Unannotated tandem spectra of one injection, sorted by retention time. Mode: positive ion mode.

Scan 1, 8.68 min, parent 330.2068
83.0634 [48]
84.0573 [26]
96.0466 [16]
107.0613 [52]
124.0180 [15]
124.0883 [100]
125.0734 [22]
148.0893 [26]
165.1188 [26]
207.1236 [55]

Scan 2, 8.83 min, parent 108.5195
74.9376 [10]
88.0065 [8]
92.9496 [7]
97.0121 [36]
102.9592 [12]
103.9456 [7]
104.9536 [7]
106.0165 [100]
107.0144 [17]

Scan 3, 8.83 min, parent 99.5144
74.9383 [78]
84.9488 [36]
92.9513 [100]
97.0119 [37]
98.0097 [82]

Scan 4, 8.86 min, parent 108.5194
74.9391 [17]
80.0028 [9]
81.0474 [7]
88.0045 [39]
92.9524 [11]
97.0114 [12]
101.9497 [6]
102.9484 [8]
106.0171 [100]
107.0139 [11]

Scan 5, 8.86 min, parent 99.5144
74.9395 [16]
75.9393 [11]
86.0715 [15]
88.0064 [30]
92.9472 [15]
97.0135 [100]

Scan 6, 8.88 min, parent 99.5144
74.9390 [14]
76.9361 [6]
83.9999 [6]
88.0059 [29]
89.0053 [12]
92.9494 [27]
94.0934 [7]
95.0061 [5]
97.0107 [100]
98.0081 [18]

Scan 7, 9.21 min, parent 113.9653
74.9405 [8]
89.9538 [9]
90.9494 [100]
92.9430 [7]
99.0080 [11]
100.9435 [24]
101.0036 [12]
108.9589 [50]
113.9663 [8]

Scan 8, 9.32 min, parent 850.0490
182.9716 [10]
212.9168 [10]
245.9410 [16]
248.9178 [8]
266.9299 [12]
431.9535 [10]
543.9692 [8]
675.9876 [12]
807.9968 [100]
809.0153 [8]

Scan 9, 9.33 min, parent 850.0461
175.9881 [9]
245.9374 [15]
246.9254 [8]
299.9257 [8]
319.9341 [9]
431.9468 [8]
543.9667 [10]
675.9773 [9]
808.0003 [100]
809.0032 [24]

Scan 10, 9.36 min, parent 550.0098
90.9495 [33]
92.9477 [52]
95.0129 [41]
115.9648 [77]
133.9728 [100]
175.9903 [30]
246.9201 [38]
247.9344 [51]
321.9272 [39]
453.9467 [25]

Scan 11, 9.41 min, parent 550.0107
90.9493 [31]
92.9504 [32]
95.0132 [38]
113.9654 [35]
115.9633 [100]
133.9734 [91]
234.9633 [25]
245.9384 [32]
246.9224 [26]
247.9288 [50]

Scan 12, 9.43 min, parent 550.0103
90.9491 [40]
92.9447 [50]
115.9636 [62]
133.9703 [65]
151.9834 [100]
245.9381 [48]
246.9226 [65]
247.9372 [77]
265.9423 [43]
266.9269 [45]

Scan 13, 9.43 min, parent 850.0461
92.0326 [9]
245.9363 [15]
248.9167 [9]
254.9714 [11]
319.9436 [12]
471.9603 [11]
523.9483 [9]
675.9875 [26]
808.0007 [100]
809.0115 [10]

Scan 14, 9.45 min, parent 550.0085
74.9358 [40]
95.0124 [38]
115.9643 [100]
117.9598 [37]
133.9748 [58]
245.9385 [28]
246.9217 [37]
247.9308 [30]
250.9111 [26]
526.9958 [28]

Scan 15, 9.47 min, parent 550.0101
90.9496 [42]
95.0120 [34]
115.9621 [99]
133.9729 [100]
151.9792 [43]
185.9496 [28]
247.9359 [65]
250.9145 [30]
256.9640 [25]
526.9946 [25]

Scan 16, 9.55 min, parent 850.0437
175.9895 [7]
243.9450 [11]
245.9378 [27]
256.9676 [8]
523.9668 [7]
563.9653 [7]
675.9788 [20]
676.9774 [7]
808.0007 [100]
809.0001 [26]

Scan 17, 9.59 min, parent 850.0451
243.9413 [12]
245.9359 [16]
299.9278 [11]
319.9362 [12]
348.9790 [11]
543.9579 [16]
563.9662 [14]
675.9716 [13]
808.0031 [100]
808.9968 [14]

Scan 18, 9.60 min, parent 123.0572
80.0513 [54]
83.0626 [6]
90.9495 [14]
96.0447 [15]
99.9508 [8]
106.0325 [6]
108.9619 [11]
113.9632 [5]
117.9623 [12]
123.0572 [100]

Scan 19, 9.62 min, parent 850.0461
243.9454 [16]
245.9300 [21]
246.9194 [14]
315.9474 [13]
317.9458 [15]
319.9319 [13]
563.9641 [14]
675.9857 [29]
808.0051 [100]
809.0068 [28]

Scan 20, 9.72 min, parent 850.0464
245.9389 [48]
246.9245 [14]
254.9689 [9]
281.9412 [12]
299.9283 [12]
451.9456 [11]
675.9692 [12]
807.9996 [100]
809.0121 [10]
850.0482 [11]

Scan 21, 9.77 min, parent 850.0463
245.9363 [29]
246.9238 [23]
299.9272 [14]
319.9379 [16]
431.9461 [10]
583.9664 [12]
675.9782 [25]
695.9849 [15]
808.0025 [100]
808.9940 [13]

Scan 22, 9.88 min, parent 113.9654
74.9405 [6]
85.0294 [5]
90.9492 [100]
91.1130 [3]
100.9444 [11]
108.9621 [28]

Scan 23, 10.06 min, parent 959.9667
93.0166 [21]
321.9286 [20]
434.3087 [17]
482.6627 [20]
539.9395 [20]
577.9409 [20]
609.2292 [18]
713.9457 [17]
957.9908 [100]
959.9644 [18]

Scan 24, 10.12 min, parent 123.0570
78.0375 [13]
80.0515 [93]
93.0741 [5]
95.0493 [7]
96.0484 [6]
105.0447 [14]
117.9576 [8]
123.0569 [100]

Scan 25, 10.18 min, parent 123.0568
80.0510 [46]
90.9489 [6]
96.0456 [11]
99.9499 [3]
123.0571 [100]

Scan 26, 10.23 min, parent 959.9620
149.9598 [16]
153.9926 [16]
247.9338 [22]
299.9809 [14]
769.9797 [15]
805.9630 [15]
825.9786 [22]
922.0078 [15]
957.9926 [100]
959.9536 [34]

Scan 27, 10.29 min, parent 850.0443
175.9915 [8]
234.9660 [6]
245.9376 [17]
246.9230 [7]
247.9358 [7]
254.9693 [7]
319.9340 [10]
675.9835 [19]
808.0020 [100]
809.0054 [18]

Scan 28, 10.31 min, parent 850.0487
245.9388 [10]
246.9214 [16]
319.9297 [6]
359.9521 [6]
451.9588 [7]
523.9576 [9]
675.9803 [13]
693.9914 [6]
808.0019 [100]
809.0041 [10]

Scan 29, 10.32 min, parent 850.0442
95.0130 [9]
243.9428 [10]
245.9374 [26]
246.9232 [10]
299.9314 [7]
431.9467 [11]
451.9550 [7]
675.9824 [15]
808.0049 [100]
809.0103 [14]

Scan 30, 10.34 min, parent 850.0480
245.9383 [27]
246.9271 [6]
563.9538 [7]
655.9789 [9]
675.9877 [12]
695.9904 [9]
808.0017 [100]
809.0039 [24]
810.0138 [6]
850.0499 [8]

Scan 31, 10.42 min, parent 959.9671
79.0587 [24]
238.9795 [19]
537.0544 [21]
581.9340 [32]
657.9695 [21]
675.0300 [22]
789.9787 [25]
825.9680 [26]
922.0146 [35]
957.9879 [100]

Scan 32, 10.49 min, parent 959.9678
173.9986 [17]
455.9451 [23]
489.9280 [31]
579.9559 [21]
677.9556 [28]
711.9697 [29]
713.9541 [20]
922.0266 [19]
957.9883 [100]
959.9783 [32]

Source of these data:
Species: Mus musculus
Acquired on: maXis
Health: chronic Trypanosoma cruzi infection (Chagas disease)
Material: heart tissue
Title: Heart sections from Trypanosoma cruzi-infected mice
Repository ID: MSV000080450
